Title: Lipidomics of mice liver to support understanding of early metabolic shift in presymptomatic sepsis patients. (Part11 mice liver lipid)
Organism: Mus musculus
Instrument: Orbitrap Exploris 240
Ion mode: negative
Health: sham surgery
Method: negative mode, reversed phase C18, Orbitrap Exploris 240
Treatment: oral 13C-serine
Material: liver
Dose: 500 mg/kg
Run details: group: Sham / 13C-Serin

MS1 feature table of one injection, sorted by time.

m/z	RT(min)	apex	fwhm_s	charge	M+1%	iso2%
771.554	10.44	1.0e5	13	-	-	-
1108.109	10.45	3.2e5	17	1	59	35
920.465	10.45	1.6e5	8	-	-	-
965.195	10.45	1.5e5	5	-	-	-
948.456	10.45	1.3e5	16	1	66	-
1176.151	10.45	1.2e5	14	-	-	-
1064.488	10.45	1.1e5	7	-	-	-
277.184	10.45	1.1e5	15	-	-	-
830.541	10.45	1.1e5	14	-	-	-
1104.111	10.46	3.8e5	18	-	-	-
966.491	10.46	3.1e5	15	-	-	-
911.465	10.46	2.7e5	12	-	-	-
953.471	10.46	2.2e5	12	-	-	-
1164.122	10.46	1.4e5	16	1	104	-
1087.424	10.46	1.3e5	12	-	-	-
227.495	10.46	1.2e5	10	-	-	-
1027.147	10.46	1.2e5	4	-	-	-
1021.458	10.46	1.0e5	9	-	-	-
818.591	10.46	6.8e4	7	-	-	-
1027.455	10.47	2.4e5	16	1	55	-
203.074	10.47	1.9e5	10	-	-	-
1010.476	10.47	1.6e5	15	-	-	-
298.047	10.47	1.4e5	8	-	-	-
979.501	10.47	1.2e5	12	-	-	-
866.463	10.47	1.2e5	13	-	-	-
299.044	10.47	8.4e4	7	-	-	-
1016.493	10.47	7.8e4	7	-	-	-
983.465	10.47	7.2e4	10	-	-	-
1032.409	10.47	7.1e4	7	-	-	-
225.025	10.48	3.1e5	8	-	-	-
241.057	10.48	3.0e5	8	-	-	-
829.534	10.48	2.0e5	13	-	-	-
942.565	10.48	1.9e5	10	-	-	-
852.513	10.48	1.8e5	15	-	-	-
916.470	10.48	1.3e5	11	-	-	-
966.195	10.48	1.2e5	11	-	-	-
909.472	10.48	9.4e4	17	-	-	-
265.148	10.48	8.2e4	14	-	-	-
881.523	10.49	2.7e5	15	1	65	-
948.508	10.49	2.2e5	15	-	-	-
915.474	10.49	1.3e5	11	-	-	-
888.471	10.49	1.2e5	16	-	-	-
967.493	10.49	1.1e5	9	1	89	-
835.477	10.49	7.8e4	7	-	-	-
326.187	10.49	6.2e4	8	-	-	-
224.027	10.50	3.7e5	8	-	-	-
1051.249	10.50	3.7e5	10	1	84	93
912.469	10.50	2.2e5	12	-	-	-
343.994	10.50	1.9e5	16	-	-	-
201.071	10.50	1.9e5	14	-	-	-
1033.247	10.50	1.8e5	9	-	-	-
1175.153	10.50	1.3e5	13	-	-	-
769.502	10.50	9.7e4	10	-	-	-
958.470	10.50	8.4e4	9	-	-	-
921.466	10.50	7.3e4	5	-	-	-
978.495	10.51	2.0e5	12	-	-	-
943.569	10.51	9.5e4	12	-	-	-
203.087	10.53	4.0e5	12	-	-	-
1026.448	10.53	3.8e5	16	-	-	-
1105.113	10.53	3.6e5	16	-	-	-
235.926	10.53	2.5e5	5	-	-	-
954.458	10.53	2.1e5	16	1	85	-
1025.447	10.53	1.6e5	13	-	-	-
908.467	10.53	1.5e5	16	-	-	-
1026.145	10.53	9.5e4	7	1	63	64
1044.433	10.53	9.1e4	7	-	-	-
1050.251	10.53	8.4e4	7	-	-	-
840.470	10.53	7.6e4	5	-	-	-
1033.474	10.54	2.7e5	18	-	-	-
918.487	10.54	2.4e5	16	1	77	-
1100.460	10.54	2.1e5	19	-	-	-
914.472	10.54	2.0e5	13	-	-	-
971.508	10.54	1.9e5	16	-	-	-
1162.430	10.54	1.6e5	19	-	-	-
930.520	10.54	1.3e5	12	-	-	-
971.445	10.54	8.9e4	8	-	-	-
1078.463	10.54	6.9e4	7	-	-	-
1224.398	10.54	6.8e4	8	-	-	-
892.484	10.55	1.8e5	17	1	58	-
996.501	10.55	1.8e5	16	-	-	-
980.457	10.55	1.6e5	17	-	-	-
1011.480	10.55	1.3e5	14	1	68	-
1153.130	10.55	9.3e4	8	-	-	-
968.501	10.55	8.4e4	6	-	-	-
922.461	10.55	7.7e4	13	-	-	-
1038.489	10.55	7.5e4	6	-	-	-
1094.442	10.56	2.7e5	17	1	65	25
1166.121	10.56	1.6e5	15	1	79	-
1022.447	10.56	1.2e5	9	1	63	-
1174.150	10.56	1.1e5	14	-	-	-
1069.218	10.56	1.0e5	8	1	60	-
960.472	10.56	8.4e4	8	-	-	-
1080.466	10.56	6.9e4	5	-	-	-
855.593	10.56	6.6e4	13	-	-	-
826.496	10.57	3.0e5	16	-	-	-
981.466	10.57	1.9e5	16	1	71	-
1048.445	10.57	1.7e5	14	1	70	30
595.101	10.57	1.2e5	7	1	57	-
1016.427	10.57	8.8e4	4	-	-	-
1145.199	10.58	1.9e5	7	1	96	98
1163.433	10.58	1.1e5	7	-	-	-
956.455	10.58	1.1e5	8	-	-	-
1149.198	10.58	9.9e4	5	-	-	-
1084.415	10.58	9.4e4	8	-	-	-
1140.227	10.58	8.3e4	5	-	-	-
1067.222	10.58	6.9e4	5	1	104	-
872.493	10.58	6.7e4	6	-	-	-
312.172	10.58	6.6e4	10	-	-	-
1121.137	10.58	6.4e4	3	-	-	-
1038.425	10.59	9.6e4	7	-	-	-
810.526	10.59	7.7e4	8	-	-	-
1071.218	10.59	7.2e4	4	-	-	-
222.028	10.59	6.7e4	10	-	-	-
804.575	10.59	6.4e4	7	-	-	-
1116.433	10.59	6.2e4	6	1	103	-
504.135	10.60	1.2e5	8	-	-	-
512.166	10.60	9.8e4	11	-	-	-
465.247	10.60	9.6e4	9	-	-	-
802.560	10.60	9.0e4	3	-	-	-
1152.402	10.60	6.6e4	5	-	-	-
861.544	10.61	1.0e5	10	1	39	-
535.289	10.61	6.7e4	29	-	-	-
1090.434	10.61	6.0e4	7	-	-	-
494.106	10.62	1.1e5	11	-	-	-
922.512	10.62	1.1e5	9	1	65	-
313.054	10.62	7.4e4	99	-	-	-
223.840	10.62	6.9e4	48	-	-	-
217.866	10.63	1.4e5	12	-	-	-
990.500	10.63	6.5e4	9	-	-	-
860.541	10.64	1.6e5	10	-	-	-
895.154	10.64	6.0e4	9	-	-	-
965.195	10.65	7.3e4	14	-	-	-
584.526	10.67	1.2e5	9	1	40	-
864.612	10.67	1.1e5	13	1	60	-
893.156	10.69	7.4e4	13	1	87	-
868.606	10.80	5.8e4	16	1	61	-
777.473	10.87	1.4e5	10	-	-	-
254.957	10.87	1.4e5	54	-	-	-
705.511	10.87	7.5e4	9	-	-	-
1138.430	10.87	7.1e4	11	-	-	-
257.819	10.88	1.5e5	153	-	-	-
894.488	10.88	8.6e4	13	-	-	-
776.340	10.89	1.9e5	8	1	44	98
502.138	10.89	1.8e5	19	-	-	-
255.822	10.89	1.7e5	153	-	-	-
261.892	10.89	1.5e5	45	-	-	-
786.369	10.89	1.1e5	7	1	50	68
512.166	10.89	1.0e5	13	-	-	-
274.960	10.89	8.7e4	18	-	-	-
565.281	10.89	8.5e4	33	-	-	-
887.467	10.89	6.4e4	7	1	74	-
947.507	10.89	6.1e4	11	-	-	-
742.452	10.89	5.9e4	11	-	-	-
940.483	10.90	3.9e5	12	-	-	-
878.513	10.90	3.5e5	11	-	-	-
840.507	10.90	1.6e5	11	-	-	-
204.974	10.90	1.5e5	138	-	-	-
1002.454	10.90	1.3e5	12	-	-	-
492.109	10.90	1.3e5	23	1	27	-
308.907	10.90	9.6e4	76	-	-	-
778.477	10.90	8.4e4	9	1	25	-
773.499	10.90	8.2e4	9	-	-	-
764.580	10.90	7.6e4	13	1	57	-
942.490	10.90	7.1e4	11	-	-	-
1024.444	10.90	6.4e4	11	-	-	-
876.517	10.90	6.2e4	11	1	49	-
880.606	10.91	2.1e5	12	-	-	-
800.497	10.91	1.9e5	12	1	57	43
805.535	10.91	6.9e4	9	-	-	-
884.466	10.91	5.9e4	11	1	62	-
221.842	10.92	3.8e5	50	-	-	-
818.591	10.92	2.3e5	15	1	55	20
826.500	10.92	1.2e5	11	-	-	-
1070.442	10.92	1.1e5	12	1	56	31
212.911	10.92	1.1e5	27	-	-	-
263.889	10.92	1.0e5	48	-	-	-
827.512	10.92	1.0e5	13	-	-	-
231.918	10.92	8.8e4	42	-	-	-
313.968	10.92	7.1e4	6	-	-	-
271.921	10.92	6.9e4	7	-	-	-
956.457	10.92	6.4e4	11	1	89	69
905.512	10.92	5.9e4	14	-	-	-
225.798	10.92	5.9e4	6	-	-	-
231.871	10.92	5.9e4	12	-	-	-
941.488	10.93	2.0e5	11	-	-	-
1008.470	10.93	1.9e5	13	1	50	-
879.516	10.93	1.7e5	12	1	41	14
924.594	10.93	1.7e5	13	1	58	-
862.486	10.93	1.2e5	12	1	49	-
946.501	10.93	1.0e5	12	-	-	-
1076.460	10.93	8.4e4	13	-	-	-
857.529	10.93	8.0e4	11	1	57	-
841.510	10.93	7.9e4	11	-	-	-
972.494	10.93	7.3e4	13	1	53	-
924.508	10.93	6.7e4	11	-	-	-
1003.458	10.93	6.5e4	11	1	62	-
986.564	10.94	9.1e4	13	1	47	32
930.456	10.94	8.8e4	12	1	61	52
491.359	10.94	7.3e4	13	-	-	-
946.438	10.94	6.2e4	11	1	59	-
